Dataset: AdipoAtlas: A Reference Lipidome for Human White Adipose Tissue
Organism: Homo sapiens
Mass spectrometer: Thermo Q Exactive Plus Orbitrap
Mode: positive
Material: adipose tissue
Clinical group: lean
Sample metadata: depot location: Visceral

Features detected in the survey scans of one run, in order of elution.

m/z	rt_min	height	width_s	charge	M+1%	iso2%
487.352	6.67	6.6e5	11	1	26	-
349.237	6.68	3.2e6	9	1	20	2
774.557	6.68	1.2e6	10	-	-	-
371.219	6.68	1.0e6	9	-	-	-
352.321	6.69	2.5e6	15	1	23	3
287.237	6.70	2.0e6	10	1	22	-
366.264	6.70	1.6e6	9	1	22	-
374.303	6.70	1.0e6	13	-	-	-
214.084	6.70	8.8e5	23	-	-	-
149.023	6.71	1.3e6	13	-	-	-
730.531	6.73	1.4e6	10	1	38	11
364.282	6.74	2.2e6	10	-	-	-
324.290	6.74	1.7e6	10	1	25	-
281.267	6.74	1.7e6	9	-	-	-
263.237	6.74	6.4e5	10	1	21	-
302.245	6.75	8.8e5	8	1	23	-
100.076	6.77	5.8e6	4	-	-	-
102.092	6.77	2.8e6	15	-	-	-
686.505	6.77	1.6e6	8	1	43	-
114.092	6.77	1.0e6	8	-	-	-
125.986	6.78	1.3e6	15	-	-	-
642.478	6.82	1.6e6	9	1	35	7
114.092	6.82	1.0e6	4	-	-	-
220.935	6.82	8.6e5	42	-	-	-
214.095	6.83	8.8e5	11	-	-	-
214.095	6.86	1.0e6	11	-	-	-
104.107	6.89	2.6e6	17	-	-	-
598.452	6.89	1.8e6	10	1	35	8
480.353	6.89	1.0e6	9	-	-	-
100.076	6.94	6.2e6	9	-	-	-
102.092	6.94	2.6e6	4	-	-	-
146.980	6.95	4.4e6	205	-	-	-
171.138	6.95	2.9e6	9	1	12	-
403.305	6.95	1.2e6	8	1	20	-
436.327	6.95	7.2e5	9	1	29	-
554.426	6.95	2.5e6	9	1	32	7
125.986	7.00	1.3e6	40	-	-	-
328.321	7.02	7.1e5	12	1	22	-
114.092	7.03	1.2e6	13	-	-	-
510.400	7.05	3.3e6	9	1	29	-
480.345	7.05	2.6e6	15	1	24	-
401.266	7.05	1.1e6	8	1	26	-
214.084	7.05	7.8e5	5	-	-	-
350.303	7.05	6.7e5	11	1	26	-
285.221	7.06	6.3e5	9	1	27	-
214.095	7.07	8.3e5	10	-	-	-
466.374	7.09	4.3e6	9	1	25	5
114.092	7.09	1.1e6	4	-	-	-
214.095	7.12	8.9e5	25	-	-	-
380.277	7.13	7.4e5	9	1	25	-
563.045	7.13	7.0e5	17	3	75	-
105.954	7.13	6.1e5	122	-	-	-
422.347	7.16	5.2e6	9	1	23	3
440.410	7.16	1.7e6	10	-	-	-
149.023	7.16	1.5e6	41	-	-	-
405.321	7.17	8.2e5	9	1	25	-
548.370	7.18	6.7e5	21	3	78	-
361.295	7.24	1.6e6	8	-	-	-
379.325	7.24	1.1e6	9	1	9	-
214.084	7.25	9.6e5	18	-	-	-
100.076	7.27	6.0e6	6	-	-	-
378.321	7.27	5.5e6	9	-	-	-
482.360	7.27	9.0e5	18	1	25	-
102.092	7.27	3.1e6	34	-	-	-
255.232	7.27	1.8e6	12	1	18	-
747.497	7.29	6.2e5	24	1	41	-
703.471	7.30	8.6e5	21	-	-	-
339.251	7.31	3.1e6	9	1	18	-
270.279	7.32	1.2e6	10	-	-	-
317.269	7.33	2.6e6	9	1	19	-
334.295	7.33	1.5e6	9	-	-	-
377.266	7.34	2.3e6	9	1	23	3
214.094	7.34	8.4e5	6	-	-	-
725.484	7.35	8.1e5	21	1	35	-
400.306	7.37	8.5e5	9	1	24	-
703.973	7.38	6.4e5	18	2	45	-
118.065	7.41	2.3e6	70	-	-	-
679.418	7.43	4.2e6	8	1	44	10
695.392	7.43	3.6e6	8	1	42	7
674.462	7.43	3.2e6	8	1	44	10
681.458	7.43	7.7e5	19	2	66	-
114.092	7.44	1.1e6	26	-	-	-
214.084	7.46	7.3e5	6	-	-	-
659.445	7.46	7.2e5	21	-	-	-
226.951	7.51	1.6e6	60	-	-	-
300.290	7.54	1.6e6	10	1	23	-
289.274	7.56	8.1e5	10	1	19	-
322.271	7.56	6.8e5	10	1	25	-
214.084	7.57	1.1e6	20	-	-	-
141.000	7.58	3.6e6	65	-	-	-
220.935	7.58	9.9e5	63	-	-	-
125.986	7.59	1.3e6	6	-	-	-
214.095	7.59	9.4e5	18	1	9	7
100.076	7.61	6.1e6	10	-	-	-
102.092	7.61	3.0e6	8	-	-	-
269.226	7.61	1.6e6	10	1	23	-
149.023	7.66	1.3e6	7	-	-	-
164.921	7.67	7.1e5	82	-	-	-
494.369	7.70	6.8e5	8	1	22	-
141.000	7.72	3.0e6	3	-	-	-
100.076	7.73	5.7e6	2	-	-	-
141.000	7.76	3.3e6	2	-	-	-
102.092	7.76	2.8e6	2	-	-	-
125.986	7.78	1.2e6	15	-	-	-
214.095	7.80	8.3e5	8	-	-	-
141.000	7.81	3.3e6	7	-	-	-
118.065	7.81	2.1e6	4	-	-	-
214.085	7.81	1.0e6	11	-	-	-
100.076	7.83	6.1e6	7	-	-	-
450.342	7.83	6.8e5	9	-	-	-
114.092	7.84	1.1e6	11	-	-	-
214.085	7.84	1.1e6	7	-	-	-
214.084	7.88	9.8e5	8	-	-	-
149.023	7.90	1.3e6	6	-	-	-
326.305	7.90	7.4e5	10	1	23	-
360.311	7.90	6.3e5	9	1	21	-
103.956	7.91	1.4e6	337	-	-	-
214.095	7.94	1.1e6	14	-	-	-
220.934	7.94	8.9e5	9	-	-	-
102.092	7.95	2.9e6	12	-	-	-
214.084	7.95	9.2e5	5	-	-	-
562.387	7.96	7.4e5	9	2	50	-
149.023	7.97	1.3e6	4	-	-	-
159.030	7.97	7.1e5	16	-	-	-
114.092	7.98	1.1e6	3	-	-	-
102.092	8.00	3.2e6	11	-	-	-
540.374	8.00	8.6e5	10	1	25	-
114.092	8.01	1.1e6	7	-	-	-
214.084	8.01	8.5e5	9	-	-	-
125.986	8.03	1.2e6	7	-	-	-
737.402	8.04	1.1e6	9	1	51	11
141.000	8.05	3.5e6	9	-	-	-
716.473	8.05	1.6e6	9	1	46	12
354.336	8.07	1.5e6	18	1	23	-
721.428	8.07	1.3e6	8	1	49	-
524.371	8.08	2.1e6	15	1	30	-
149.023	8.08	1.2e6	5	-	-	-
376.318	8.08	1.0e6	12	1	28	-
336.326	8.08	7.2e5	10	1	23	-
428.373	8.09	1.2e6	13	1	26	-
518.361	8.09	1.1e6	9	2	55	-
430.389	8.09	9.9e5	11	1	26	-
226.951	8.10	1.7e6	26	-	-	-
125.986	8.11	1.2e6	5	-	-	-
220.934	8.11	9.0e5	9	-	-	-
149.023	8.14	1.3e6	3	-	-	-
114.092	8.14	1.1e6	3	-	-	-
496.348	8.15	1.3e6	9	2	66	-
214.084	8.16	9.2e5	24	-	-	-
214.085	8.17	7.5e5	14	-	-	-
354.300	8.19	5.1e6	9	1	22	3
149.023	8.19	1.3e6	3	-	-	-
400.378	8.19	6.7e5	11	1	30	-
410.267	8.19	6.6e5	9	1	30	-
100.076	8.20	5.9e6	9	-	-	-
504.441	8.20	4.7e6	9	1	33	6
474.335	8.20	1.2e6	9	2	52	-
125.986	8.21	1.2e6	7	1	4	-
214.095	8.24	1.0e6	24	1	10	-
118.065	8.25	2.3e6	69	-	-	-
304.261	8.25	9.0e5	9	1	17	-
452.322	8.25	8.7e5	9	2	50	-
476.350	8.25	7.2e5	9	2	64	-
214.094	8.29	6.8e5	8	-	-	-
125.986	8.30	1.2e6	6	-	-	-
509.356	8.30	7.0e5	8	2	63	-
103.956	8.32	1.4e6	41	-	-	-
220.934	8.32	8.8e5	8	-	-	-
454.337	8.33	9.4e5	7	2	44	-
452.394	8.33	7.9e5	9	-	-	-
487.343	8.36	6.6e5	10	2	57	-
226.951	8.37	1.6e6	9	-	-	-
220.934	8.40	9.0e5	6	-	-	-
226.951	8.41	1.8e6	17	-	-	-
114.092	8.42	1.2e6	5	-	-	-
395.277	8.42	7.6e5	11	1	23	-
408.368	8.44	1.1e6	9	1	24	-
214.085	8.46	8.1e5	4	-	-	-
100.076	8.47	5.4e6	3	-	-	-
214.084	8.47	1.0e6	12	-	-	-
102.092	8.48	2.8e6	30	-	-	-
149.023	8.49	1.4e6	17	-	-	-
104.107	8.49	3.0e6	4	-	-	-
114.092	8.49	1.1e6	6	-	-	-
214.095	8.51	1.0e6	9	-	-	-
364.342	8.55	1.6e6	9	-	-	-
104.107	8.56	3.9e6	7	1	6	-
546.353	8.57	2.0e6	11	1	32	4
114.092	8.57	1.2e6	5	-	-	-
347.315	8.58	6.8e5	9	1	22	-
214.084	8.59	9.9e5	12	-	-	-
214.085	8.60	8.2e5	3	-	-	-
149.023	8.61	1.4e6	4	-	-	-
353.266	8.62	4.0e6	9	1	23	2
104.107	8.65	3.7e6	3	-	-	-
114.092	8.65	9.8e5	3	-	-	-
282.279	8.66	2.2e6	12	-	-	-
303.289	8.66	1.9e6	9	-	-	-
149.023	8.66	1.4e6	5	-	-	-
320.316	8.67	1.4e6	9	1	21	-
